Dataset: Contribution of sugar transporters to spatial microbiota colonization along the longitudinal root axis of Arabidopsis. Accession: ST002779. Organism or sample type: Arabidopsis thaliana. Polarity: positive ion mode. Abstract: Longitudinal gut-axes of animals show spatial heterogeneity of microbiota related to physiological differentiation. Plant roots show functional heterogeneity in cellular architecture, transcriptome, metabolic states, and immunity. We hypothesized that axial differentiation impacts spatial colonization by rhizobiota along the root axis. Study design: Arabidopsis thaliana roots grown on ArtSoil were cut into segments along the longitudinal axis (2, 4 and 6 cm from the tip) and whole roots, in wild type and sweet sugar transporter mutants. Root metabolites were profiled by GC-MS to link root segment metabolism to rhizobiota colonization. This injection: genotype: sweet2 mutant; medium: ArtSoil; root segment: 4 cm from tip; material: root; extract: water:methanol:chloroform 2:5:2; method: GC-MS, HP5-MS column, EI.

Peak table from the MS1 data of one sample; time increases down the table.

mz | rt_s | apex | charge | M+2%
246.9 | 357 | 3.0e3 | 1 | -
192.0 | 357 | 2.6e3 | - | -
264.9 | 357 | 2.0e3 | 1 | 17
154.0 | 357 | 4.7e3 | - | -
176.9 | 357 | 2.0e3 | - | -
280.0 | 357 | 1.8e3 | - | -
281.0 | 357 | 1.3e3 | - | -
263.0 | 357 | 1.8e3 | - | -
155.0 | 358 | 1.2e3 | - | -
146.1 | 358 | 4.5e3 | - | -
115.0 | 358 | 4.0e3 | - | -
113.1 | 359 | 4.8e3 | - | -
171.1 | 359 | 3.7e3 | 1 | 15
97.1 | 359 | 3.7e3 | - | -
217.0 | 360 | 1.2e3 | - | -
129.1 | 360 | 1.3e3 | - | -
99.0 | 361 | 2.8e3 | - | -
174.0 | 364 | 7.0e3 | 1 | 9
228.0 | 364 | 5.1e3 | 1 | -
97.0 | 365 | 5.8e3 | - | -
95.0 | 365 | 2.0e3 | - | -
128.1 | 366 | 5.0e3 | - | -
98.1 | 367 | 6.1e3 | - | -
151.0 | 367 | 8.0e3 | 1 | -
166.0 | 367 | 2.6e3 | 1 | 14
68.0 | 367 | 1.8e3 | - | -
99.1 | 367 | 6.7e3 | - | -
83.0 | 367 | 3.7e3 | - | -
170.1 | 367 | 2.6e3 | - | -
155.1 | 367 | 1.5e3 | - | -
174.1 | 368 | 8.1e3 | 1 | -
156.1 | 369 | 1.2e3 | - | -
82.0 | 369 | 1.2e3 | - | -
112.1 | 369 | 6.6e3 | - | -
187.0 | 369 | 4.3e3 | - | -
104.0 | 369 | 3.1e3 | - | -
265.0 | 369 | 2.8e3 | - | -
211.0 | 369 | 1.4e3 | - | -
248.9 | 369 | 1.2e3 | - | -
202.9 | 369 | 1.2e3 | - | -
162.9 | 369 | 1.2e3 | - | -
124.0 | 369 | 1.1e3 | - | -
279.0 | 369 | 8.1e3 | 1 | 27
193.0 | 369 | 5.5e3 | 1 | 13
189.0 | 369 | 4.7e3 | - | -
247.0 | 369 | 4.0e3 | 1 | -
263.0 | 369 | 3.3e3 | 1 | -
140.1 | 369 | 3.1e3 | - | -
145.0 | 369 | 3.1e3 | - | -
176.9 | 369 | 2.9e3 | 1 | -
256.0 | 369 | 1.9e3 | 1 | -
205.0 | 369 | 2.0e3 | - | -
68.0 | 371 | 1.2e3 | - | -
84.1 | 371 | 5.9e3 | - | -
113.1 | 371 | 5.6e3 | - | -
112.1 | 371 | 2.8e3 | - | -
88.0 | 371 | 9.5e3 | - | -
66.9 | 371 | 3.4e3 | - | -
99.1 | 371 | 3.1e3 | - | -
203.0 | 371 | 1.6e3 | - | -
101.0 | 372 | 4.4e3 | - | -
129.0 | 372 | 3.5e3 | - | -
102.0 | 372 | 3.2e3 | - | -
175.0 | 372 | 1.7e3 | - | -
174.0 | 375 | 7.5e3 | 1 | 9
109.1 | 375 | 1.2e3 | - | -
285.0 | 375 | 1.3e3 | - | -
251.0 | 376 | 2.8e3 | - | -
197.1 | 376 | 2.6e3 | - | -
221.1 | 376 | 5.2e3 | 1 | 13
83.0 | 377 | 1.9e3 | - | -
129.0 | 377 | 4.6e3 | - | -
145.0 | 377 | 2.5e3 | - | -
116.0 | 377 | 1.8e3 | - | -
105.0 | 379 | 6.8e3 | - | -
120.0 | 379 | 2.7e3 | - | -
191.9 | 380 | 1.1e3 | - | -
161.0 | 381 | 4.1e3 | - | -
177.0 | 381 | 9.5e3 | 1 | 12
205.0 | 381 | 8.3e3 | 1 | -
207.0 | 382 | 3.8e3 | 1 | 25
192.9 | 382 | 1.2e3 | - | -
281.0 | 382 | 1.5e3 | - | -
111.0 | 382 | 1.5e3 | - | -
123.9 | 383 | 1.2e3 | - | -
173.1 | 385 | 3.8e3 | 1 | -
117.0 | 386 | 6.1e3 | - | -
145.0 | 386 | 6.5e3 | - | -
160.1 | 386 | 5.5e3 | 1 | 9
98.1 | 386 | 4.7e3 | - | -
83.1 | 386 | 3.8e3 | - | -
129.1 | 386 | 3.0e3 | - | -
158.9 | 386 | 1.5e3 | - | -
144.0 | 386 | 3.4e3 | - | -
66.9 | 386 | 2.1e3 | - | -
154.0 | 389 | 4.5e3 | - | -
129.0 | 389 | 1.2e3 | - | -
170.0 | 390 | 9.2e3 | 1 | 4
120.0 | 390 | 3.3e3 | - | -
191.0 | 390 | 2.5e3 | - | -
